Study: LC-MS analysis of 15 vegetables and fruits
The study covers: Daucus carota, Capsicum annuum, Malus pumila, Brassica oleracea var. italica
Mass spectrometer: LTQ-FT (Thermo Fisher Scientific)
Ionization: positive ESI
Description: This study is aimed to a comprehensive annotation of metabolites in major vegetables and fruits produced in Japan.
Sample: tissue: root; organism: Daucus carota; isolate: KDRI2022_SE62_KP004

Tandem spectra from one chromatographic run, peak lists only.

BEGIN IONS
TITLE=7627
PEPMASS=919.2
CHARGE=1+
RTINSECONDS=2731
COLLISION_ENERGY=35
287.0 999
END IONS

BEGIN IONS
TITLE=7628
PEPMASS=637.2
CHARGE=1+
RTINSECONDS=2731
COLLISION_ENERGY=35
196.0 83
219.1 50
259.1 50
265.2 37
287.2 64
317.3 42
320.2 122
341.2 41
371.2 70
389.1 875
457.0 140
459.1 52
463.1 34
475.4 50
495.1 54
496.2 40
507.2 74
591.4 36
601.2 122
607.1 999
618.6 545
619.4 135
END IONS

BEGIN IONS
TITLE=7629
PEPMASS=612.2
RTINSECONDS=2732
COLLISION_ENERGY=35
303.3 45
304.2 72
369.0 44
430.8 43
432.1 221
447.2 168
448.3 290
449.1 76
450.1 999
465.0 102
465.9 258
474.0 36
478.2 40
479.6 72
480.5 62
487.8 45
490.4 89
546.2 49
558.0 244
575.6 43
584.1 77
594.0 118
END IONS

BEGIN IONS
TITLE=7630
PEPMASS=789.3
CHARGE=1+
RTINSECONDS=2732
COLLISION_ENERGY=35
352.6 418
465.2 422
482.1 300
490.2 258
495.3 272
603.2 297
604.1 351
626.5 257
642.5 319
647.1 390
657.1 224
660.0 597
672.6 262
691.1 317
693.2 604
717.6 243
742.3 215
753.3 178
756.4 999
761.8 838
771.2 848
774.1 324
END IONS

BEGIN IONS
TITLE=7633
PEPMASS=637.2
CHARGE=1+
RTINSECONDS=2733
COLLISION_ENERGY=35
279.2 64
287.3 47
317.1 75
339.3 49
359.0 42
389.1 999
392.6 38
442.5 66
463.0 59
471.6 38
474.1 42
498.0 70
512.5 40
544.3 41
555.1 55
589.5 67
600.7 78
606.5 224
607.2 719
613.4 64
618.0 122
619.1 258
END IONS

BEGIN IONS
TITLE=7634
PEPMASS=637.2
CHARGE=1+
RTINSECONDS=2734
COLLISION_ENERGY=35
333.2 74
358.4 98
372.2 101
382.5 61
390.1 999
411.9 55
428.5 103
436.1 71
458.3 136
487.3 108
491.7 131
497.9 71
509.2 64
514.3 246
517.9 64
533.2 217
540.1 107
551.2 99
599.6 249
606.8 236
608.1 119
620.0 571
END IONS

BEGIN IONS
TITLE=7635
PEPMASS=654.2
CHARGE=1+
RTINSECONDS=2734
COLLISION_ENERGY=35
286.7 40
360.0 66
389.1 314
392.3 201
406.2 55
421.5 45
442.2 55
470.9 46
488.9 65
491.2 52
525.1 41
533.3 56
538.3 118
563.8 62
580.5 55
587.8 44
589.0 38
606.0 68
618.9 215
624.2 61
635.7 512
636.8 999
END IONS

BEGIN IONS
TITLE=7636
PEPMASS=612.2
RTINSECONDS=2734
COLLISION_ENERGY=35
303.0 217
304.1 646
317.2 85
324.3 152
380.6 312
412.2 205
431.1 118
432.1 821
448.1 308
449.5 441
450.2 686
464.9 549
466.0 202
488.1 85
489.9 97
494.1 121
546.2 131
558.2 208
575.9 319
585.4 144
593.9 999
595.3 93
END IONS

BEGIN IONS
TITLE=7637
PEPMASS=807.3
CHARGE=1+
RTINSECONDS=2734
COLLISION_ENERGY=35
334.1 556
361.2 227
473.4 621
477.1 651
520.0 555
612.1 489
616.1 672
621.4 949
645.9 529
658.5 312
676.5 512
687.8 784
719.6 999
725.3 445
742.4 276
763.5 662
764.3 244
765.5 375
767.1 260
771.6 963
789.6 359
790.3 261
END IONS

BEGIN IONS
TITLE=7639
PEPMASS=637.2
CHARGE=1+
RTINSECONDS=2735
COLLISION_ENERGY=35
314.2 291
367.0 118
368.0 274
373.3 238
380.5 137
387.1 866
388.0 172
389.3 357
390.2 489
426.3 380
454.1 205
456.8 127
490.7 231
495.1 175
500.9 191
594.3 349
601.1 165
607.8 543
619.4 224
620.3 715
628.8 448
629.9 999
END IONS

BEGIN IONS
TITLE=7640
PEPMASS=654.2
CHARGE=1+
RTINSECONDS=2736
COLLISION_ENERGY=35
263.9 75
320.9 54
329.1 64
368.2 96
370.9 64
389.2 392
392.3 576
472.2 68
497.4 144
504.2 68
516.3 70
517.7 81
525.1 133
538.4 118
550.4 99
568.1 62
611.2 97
618.5 594
619.1 195
622.4 91
636.1 796
636.9 999
END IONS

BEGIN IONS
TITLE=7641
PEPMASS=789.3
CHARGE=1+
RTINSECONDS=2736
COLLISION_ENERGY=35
309.2 405
313.1 350
464.1 676
467.4 368
470.6 398
495.7 503
537.3 406
585.3 602
606.2 620
627.5 330
642.5 424
672.4 450
693.9 999
702.1 671
709.7 582
712.1 439
722.9 378
728.8 622
736.8 639
741.2 521
771.2 507
782.2 393
END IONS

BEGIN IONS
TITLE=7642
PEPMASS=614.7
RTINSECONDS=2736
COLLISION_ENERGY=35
308.2 106
379.3 92
404.6 86
412.2 999
420.3 106
449.3 102
451.2 142
465.2 82
467.5 137
468.4 284
484.8 264
485.5 99
494.3 136
499.3 79
510.4 84
543.1 145
571.4 138
578.0 171
583.0 80
594.1 200
596.2 403
597.1 406
END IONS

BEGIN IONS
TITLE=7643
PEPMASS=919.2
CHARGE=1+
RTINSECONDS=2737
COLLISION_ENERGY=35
287.1 999
288.1 372
289.1 133
545.9 10
582.3 30
626.4 10
790.2 30
802.6 11
805.4 23
845.6 13
876.0 32
877.1 30
896.6 17
909.2 29
END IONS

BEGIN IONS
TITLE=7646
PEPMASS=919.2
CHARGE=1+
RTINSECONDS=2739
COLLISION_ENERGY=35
287.1 999
288.1 174
581.2 12
END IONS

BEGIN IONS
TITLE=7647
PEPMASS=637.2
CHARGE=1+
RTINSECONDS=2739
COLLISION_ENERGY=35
376.2 120
380.2 161
389.4 386
390.3 999
421.0 88
430.5 305
485.1 92
508.1 121
509.2 134
544.6 140
571.3 221
572.1 100
574.0 178
576.3 116
592.2 167
592.9 154
594.2 208
606.1 80
607.5 97
608.1 254
619.4 264
620.3 439
END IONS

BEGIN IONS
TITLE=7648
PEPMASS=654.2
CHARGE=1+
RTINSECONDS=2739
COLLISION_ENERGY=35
323.4 151
342.1 146
352.2 180
353.3 190
389.1 386
392.3 467
403.4 84
489.4 224
497.9 104
507.2 84
521.5 163
523.2 112
538.1 84
539.3 135
555.6 147
562.7 207
566.8 121
610.6 279
618.6 426
619.3 114
636.3 999
636.9 470
END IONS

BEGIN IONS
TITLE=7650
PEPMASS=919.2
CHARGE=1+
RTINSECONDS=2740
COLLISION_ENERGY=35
287.1 999
288.1 541
289.1 144
583.2 14
625.8 17
770.2 13
791.4 14
802.8 23
834.6 14
877.4 14
902.6 19
914.4 21
END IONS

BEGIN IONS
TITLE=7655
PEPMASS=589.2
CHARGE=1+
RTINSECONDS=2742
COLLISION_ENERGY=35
229.0 45
279.4 39
291.2 36
311.2 389
323.2 444
325.1 40
335.2 101
341.1 52
347.3 51
353.3 38
377.2 49
383.0 37
401.2 93
417.0 82
419.2 59
505.3 101
523.1 218
541.2 219
545.3 59
559.2 999
571.1 151
572.3 43
END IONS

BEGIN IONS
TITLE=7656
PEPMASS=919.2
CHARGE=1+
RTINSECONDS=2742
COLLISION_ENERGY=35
287.0 999
288.1 279
END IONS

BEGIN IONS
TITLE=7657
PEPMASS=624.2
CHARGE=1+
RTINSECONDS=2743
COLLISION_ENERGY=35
291.1 20
311.2 168
313.1 24
316.4 48
323.2 174
325.1 38
335.1 33
341.0 20
359.2 20
401.2 21
417.2 21
431.8 21
478.2 83
505.1 24
523.2 230
541.1 280
542.9 21
559.1 836
588.5 473
589.1 999
605.7 42
606.4 56
END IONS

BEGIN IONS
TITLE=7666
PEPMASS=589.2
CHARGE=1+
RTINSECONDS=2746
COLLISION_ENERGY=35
229.0 32
291.1 44
311.1 299
321.2 18
323.1 327
325.3 38
335.2 73
341.1 24
347.2 70
353.0 32
365.2 44
377.1 48
401.1 75
417.1 19
419.0 35
435.1 24
505.2 88
523.2 156
541.0 215
559.2 999
570.3 28
571.2 32
END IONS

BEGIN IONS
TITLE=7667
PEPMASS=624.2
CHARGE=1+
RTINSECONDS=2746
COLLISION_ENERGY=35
279.1 11
311.2 98
323.2 122
325.2 15
335.2 26
341.0 47
478.5 22
486.9 11
505.2 24
523.1 102
541.0 190
546.9 11
559.1 623
589.0 999
594.4 29
END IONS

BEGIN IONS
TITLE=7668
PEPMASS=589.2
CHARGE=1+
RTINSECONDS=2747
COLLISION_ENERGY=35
175.1 51
229.0 61
311.0 186
312.1 179
323.1 175
324.1 349
334.8 104
366.1 36
383.2 36
402.3 70
506.2 79
523.2 178
524.2 228
542.0 214
545.3 51
553.2 57
554.1 53
559.1 317
560.1 999
571.1 48
572.0 203
580.7 39
END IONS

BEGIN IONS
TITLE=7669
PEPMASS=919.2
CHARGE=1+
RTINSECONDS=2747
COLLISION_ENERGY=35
287.0 999
288.1 202
625.0 16
END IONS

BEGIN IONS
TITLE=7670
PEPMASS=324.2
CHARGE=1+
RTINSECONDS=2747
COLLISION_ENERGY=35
212.0 43
268.1 999
306.0 18
END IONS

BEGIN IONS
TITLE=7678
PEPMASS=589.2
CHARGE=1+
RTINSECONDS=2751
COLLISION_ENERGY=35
229.0 32
251.1 22
291.1 70
311.2 335
323.1 437
335.1 83
341.0 56
347.2 84
353.2 41
359.2 22
365.1 45
377.1 42
401.1 85
419.2 58
435.2 43
505.2 80
523.2 240
541.1 174
553.1 29
559.2 999
570.5 29
571.2 46
END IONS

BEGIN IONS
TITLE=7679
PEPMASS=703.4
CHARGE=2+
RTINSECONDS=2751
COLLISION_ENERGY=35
313.0 40
341.0 61
371.2 39
591.4 46
602.5 66
645.1 147
650.1 621
659.1 999
695.0 34
815.3 53
818.4 147
819.4 39
863.4 35
946.4 194
947.5 64
952.5 114
953.5 33
1065.5 52
1075.5 282
1076.5 102
1203.5 96
1204.6 48
END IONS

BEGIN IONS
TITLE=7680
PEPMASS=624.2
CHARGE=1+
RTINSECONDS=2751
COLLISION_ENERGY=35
311.2 136
321.2 11
323.2 83
325.2 45
335.2 12
340.9 49
353.0 15
365.1 28
377.2 14
401.3 30
486.9 10
505.1 34
523.0 136
541.2 172
559.1 750
588.3 92
589.1 999
END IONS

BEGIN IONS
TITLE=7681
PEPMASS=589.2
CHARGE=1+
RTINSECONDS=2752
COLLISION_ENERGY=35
229.0 72
311.1 201
312.2 269
323.1 270
324.2 317
335.3 67
336.2 90
348.1 67
365.1 59
366.1 47
402.2 102
506.2 114
524.1 308
541.2 120
542.0 211
543.0 45
545.6 50
559.1 546
560.1 999
571.0 86
572.3 87
574.3 48
END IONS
